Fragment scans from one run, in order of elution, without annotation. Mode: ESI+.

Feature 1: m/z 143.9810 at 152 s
130.0096/51
126.0331/36
120.0264/33
117.0537/55
117.0359/56
116.0505/695
103.0141/47
102.0137/999
89.0403/176
88.9813/31
60.9869/120

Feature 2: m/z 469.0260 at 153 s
425.0398/326
424.0443/85
424.0289/165
423.0270/999
399.0668/105
382.0557/231
381.0518/698
380.0419/364
379.0371/957
378.0272/103
377.0203/239
353.0555/132
351.0446/93
350.0429/90

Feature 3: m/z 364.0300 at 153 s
350.0819/105
349.0779/745
349.0476/101
348.0718/146
347.0546/236
346.0973/110
343.0374/146
321.0674/110
299.0710/98
290.0619/225
278.0215/446
250.0293/999
246.0092/251
206.0368/477

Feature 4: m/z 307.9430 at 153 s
292.0453/919
292.0048/313
291.0541/602
270.0061/555
260.9996/368
256.0015/389
255.0207/376
250.0299/734
249.0488/587
248.0086/336
247.0605/309
246.9982/999
235.9863/355
233.0069/405

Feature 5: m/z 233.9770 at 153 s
229.0530/299
202.1044/222
197.0433/999
195.9293/327
194.9570/548
193.9887/404
193.0020/219
191.9953/648
190.0667/581
182.9865/282
177.0542/510
177.0329/244
166.9554/526
134.0621/746

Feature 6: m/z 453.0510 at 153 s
439.0730/999
413.2619/58
411.0755/273
395.0799/53
393.0648/661
379.0272/35
351.0297/90
349.0795/31
341.0211/45
328.0241/34
313.0344/42
250.0307/55
246.0113/37

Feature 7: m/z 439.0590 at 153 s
421.0638/57
412.0844/38
411.0783/312
395.0778/61
394.0694/196
393.0673/999
365.0714/44
349.0808/83
278.0238/81
234.0358/33

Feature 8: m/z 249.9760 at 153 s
234.0331/999
216.0317/410
216.0161/217
213.0419/464
209.0396/187
193.9782/162
191.1480/366
190.0477/274
168.9431/241
162.0550/599
161.9836/158
160.9580/230
153.0026/158
145.9205/231

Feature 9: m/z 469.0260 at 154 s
469.0190/220
429.9768/254
426.0492/194
425.0399/246
424.0312/240
423.0289/992
389.4439/189
381.0511/632
380.0502/303
379.0368/999
361.0284/145
350.0335/262
269.0967/150
247.0127/179

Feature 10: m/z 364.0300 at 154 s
349.0878/298
348.0656/247
323.1703/283
320.0785/327
279.0350/265
278.0202/249
274.0861/265
251.0425/458
250.0314/999
246.9773/218
242.1563/298
234.0333/337
206.9189/258
206.0438/298

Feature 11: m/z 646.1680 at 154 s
610.0617/115
583.4166/100
511.8828/130
503.4842/96
491.2886/110
487.9725/120
464.9733/142
441.0745/110
440.0731/167
439.0699/999
418.0748/100
393.0846/182
251.8808/178
228.0484/100

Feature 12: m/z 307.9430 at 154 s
293.0421/631
292.0542/357
291.0538/546
280.0367/500
250.0308/999
248.9169/673
233.0025/402
229.9548/715
224.9960/973
223.8694/368
221.9399/430
181.0039/579
180.9903/361
136.0649/484

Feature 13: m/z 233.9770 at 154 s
215.1077/139
197.0065/101
195.9344/274
195.0219/223
194.9550/999
193.9251/202
193.0056/197
179.0725/103
177.0570/100
176.9532/230
166.9591/246
149.0180/175
145.0209/162
123.0403/101

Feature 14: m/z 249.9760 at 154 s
232.0797/421
232.0106/365
213.0365/530
213.0246/382
212.0478/999
211.0573/666
210.0358/488
204.9532/350
204.0605/317
195.0159/426
193.0095/678
169.0448/869
166.9469/360
136.0583/393

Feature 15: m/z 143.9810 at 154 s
120.0230/71
103.9527/38
103.0165/40
102.0139/999
70.9993/40
60.9867/115

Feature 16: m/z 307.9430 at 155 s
281.1015/216
277.8331/206
250.0317/243
242.1446/294
233.0432/318
226.0112/314
224.9968/999
223.1267/203
221.0001/260
220.9125/281
185.0330/223
180.9951/193
143.9845/203
137.0219/210

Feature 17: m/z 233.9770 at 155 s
197.0612/446
197.0362/632
196.0209/575
195.9295/399
195.0248/999
195.0160/366
194.9557/470
193.0138/805
192.9709/476
176.9537/281
154.9773/364
151.0316/496
150.9641/352
148.9872/313

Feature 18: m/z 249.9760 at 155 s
234.0375/245
232.0172/98
216.0250/97
213.0325/550
212.0477/195
211.0565/105
209.0224/235
208.0275/408
208.0152/999
192.9786/102
190.0109/276
189.9099/143
180.0256/85
169.0432/292

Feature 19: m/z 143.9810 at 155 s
130.0100/71
129.0552/73
128.0500/642
116.0497/36
103.0175/30
102.0145/999
60.9866/150

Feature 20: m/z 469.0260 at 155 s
433.2213/342
424.1782/282
423.2647/291
422.2944/231
396.2771/319
390.6573/407
387.9863/365
364.9943/287
350.0601/333
321.9237/467
280.0293/999
260.9674/260
238.0217/245
216.9801/326

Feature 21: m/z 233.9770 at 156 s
218.0058/647
197.0379/266
196.0215/999
196.0019/724
195.9259/467
195.0219/297
194.9579/802
194.9378/266
192.9830/257
192.9743/705
176.9565/252
152.0295/361
148.0928/235
120.0881/267

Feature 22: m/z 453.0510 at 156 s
416.2420/172
414.2706/334
413.2655/999
411.2657/170
410.1822/244
398.0905/151
397.2487/212
395.8788/278
365.8788/127
335.0756/127
335.0092/148
321.1074/114
312.1062/133
282.8862/138

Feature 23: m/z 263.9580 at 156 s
236.0128/303
229.0201/129
226.0253/64
222.9625/145
220.0194/344
218.0017/999
213.8846/71
208.0193/205
204.9532/289
204.9405/72
176.0290/211
174.0147/181
160.9603/141
116.9733/55

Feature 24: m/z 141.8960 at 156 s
128.0513/112
120.0210/81
102.0141/999
60.9870/186

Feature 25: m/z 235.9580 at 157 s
218.0105/380
206.1311/184
199.0206/999
198.0437/183
195.9340/780
195.1143/426
194.9642/226
194.9530/674
176.9639/315
155.0281/191
150.9668/339
136.0300/424
134.9625/171
132.9643/176

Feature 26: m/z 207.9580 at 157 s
193.0615/166
189.0353/145
171.0222/999
169.0399/284
169.0079/122
167.9306/164
166.9613/194
153.0175/139
152.9538/99
138.9661/113
128.9517/106
127.0329/150
126.9562/126
125.0143/166

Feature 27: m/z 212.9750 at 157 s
197.0663/81
189.0381/108
173.0389/289
172.9952/82
172.0232/130
171.0258/891
156.9533/103
143.0296/158
141.1401/81
133.9257/165
131.9317/999
129.9859/90
90.9046/206
81.0672/86

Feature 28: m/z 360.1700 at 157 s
325.2291/409
322.8575/252
300.9665/258
300.0782/258
298.9907/234
290.0154/145
274.9864/285
259.9503/308
237.9595/329
218.0763/142
217.9046/205
128.1100/240
102.0945/999
81.0751/145

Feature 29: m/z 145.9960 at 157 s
130.0084/805
129.0524/131
128.0486/999
120.0152/53
119.0518/59
118.0717/80
118.0620/218
103.9596/100
102.0123/82
88.9879/52
88.9796/209
86.0192/115
79.0011/110
78.9936/86

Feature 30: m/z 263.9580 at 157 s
249.0265/62
246.0755/65
236.0123/134
225.0626/80
222.9602/211
219.0867/104
218.0034/165
205.0068/59
204.9510/999
203.9711/67
176.9595/66
175.0521/64
160.9611/390
133.9203/78

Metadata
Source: Lecanicillium psalliotae
MS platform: Xevo TQ MS
Study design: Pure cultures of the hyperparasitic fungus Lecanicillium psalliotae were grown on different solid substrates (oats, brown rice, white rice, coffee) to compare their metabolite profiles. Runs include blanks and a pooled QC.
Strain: H35
Medium: brown rice
Title: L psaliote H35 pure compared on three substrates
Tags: Hyperparasite fungi
